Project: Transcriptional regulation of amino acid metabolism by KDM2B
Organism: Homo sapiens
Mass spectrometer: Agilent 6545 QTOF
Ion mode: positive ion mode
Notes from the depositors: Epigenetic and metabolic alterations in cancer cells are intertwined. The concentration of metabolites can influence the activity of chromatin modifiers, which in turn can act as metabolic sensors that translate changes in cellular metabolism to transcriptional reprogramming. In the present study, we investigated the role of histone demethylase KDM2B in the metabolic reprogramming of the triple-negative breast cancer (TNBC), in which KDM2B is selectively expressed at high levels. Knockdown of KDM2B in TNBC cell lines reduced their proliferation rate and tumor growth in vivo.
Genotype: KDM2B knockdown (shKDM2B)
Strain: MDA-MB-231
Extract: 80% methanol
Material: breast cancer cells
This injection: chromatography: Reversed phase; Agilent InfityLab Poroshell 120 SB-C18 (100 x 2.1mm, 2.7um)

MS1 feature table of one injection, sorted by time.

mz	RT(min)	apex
235.107	5.07	1.9e5
243.052	5.07	1.9e5
203.081	5.07	1.8e5
336.039	5.07	1.8e5
316.227	5.07	1.6e5
407.170	5.07	1.5e5
447.133	5.07	1.5e5
158.084	5.08	3.0e5
342.130	5.08	2.8e5
221.092	5.08	2.5e5
223.107	5.08	2.4e5
149.997	5.08	1.5e5
120.065	5.10	2.3e5
384.177	5.12	2.4e5
113.060	5.13	8.8e5
131.070	5.13	3.5e5
295.164	5.14	3.4e5
176.074	5.16	5.7e5
231.170	5.18	6.7e5
165.112	5.18	2.4e5
204.123	5.19	2.7e5
129.054	5.19	1.8e5
237.123	5.20	1.2e6
200.091	5.20	3.5e5
86.060	5.20	3.5e5
392.148	5.20	2.0e5
428.747	5.22	3.7e5
506.804	5.22	1.5e5
338.204	5.23	3.7e5
202.086	5.23	2.6e5
234.133	5.23	1.8e5
347.192	5.24	2.2e5
244.154	5.26	1.6e5
307.131	5.26	1.5e5
152.070	5.28	1.6e5
234.079	5.29	3.5e5
160.096	5.29	2.2e5
247.143	5.29	2.0e5
168.008	5.29	1.7e5
267.133	5.30	1.4e6
127.039	5.31	6.9e5
229.118	5.31	3.4e5
307.131	5.36	1.9e5
222.079	5.39	1.4e6
281.112	5.39	1.2e6
237.126	5.39	6.3e5
117.102	5.39	4.5e5
190.053	5.39	3.3e5
277.118	5.41	2.3e5
203.091	5.41	1.5e5
177.980	5.42	1.7e5
173.029	5.43	7.7e5
111.080	5.43	1.5e5
310.149	5.45	3.1e5
293.112	5.46	1.9e5
109.101	5.46	1.8e5
413.203	5.47	1.8e5
152.128	5.48	4.8e5
180.159	5.48	4.4e5
258.662	5.49	6.1e5
192.065	5.52	1.0e6
270.154	5.53	2.4e5
377.184	5.54	7.9e5
393.179	5.54	7.3e5
215.091	5.54	1.7e5
1094.446	5.57	2.5e5
875.757	5.57	2.0e5
284.206	5.58	6.2e5
875.557	5.58	1.9e5
1094.192	5.58	1.8e5
367.171	5.58	1.6e5
324.092	5.59	1.2e6
296.080	5.59	1.1e6
136.062	5.59	1.1e6
338.108	5.59	5.7e5
323.096	5.59	2.9e5
356.118	5.59	1.9e5
178.053	5.60	8.3e5
195.079	5.60	2.8e5
181.038	5.60	1.5e5
263.142	5.61	6.7e5
340.088	5.61	1.6e5
279.137	5.62	4.0e5
261.144	5.65	1.1e6
269.094	5.65	4.2e5
281.112	5.70	1.5e5
216.123	5.73	1.9e5
420.700	5.74	1.5e5
404.705	5.76	2.3e5
157.133	5.77	8.5e5
224.127	5.78	1.5e5
130.159	5.79	1.5e6
120.081	5.79	5.6e5
232.154	5.81	2.3e5
246.169	5.87	6.1e5
162.991	5.87	1.8e5
95.086	5.87	1.5e5
248.033	5.87	1.5e5
160.133	5.90	6.7e5
147.101	5.90	1.8e5
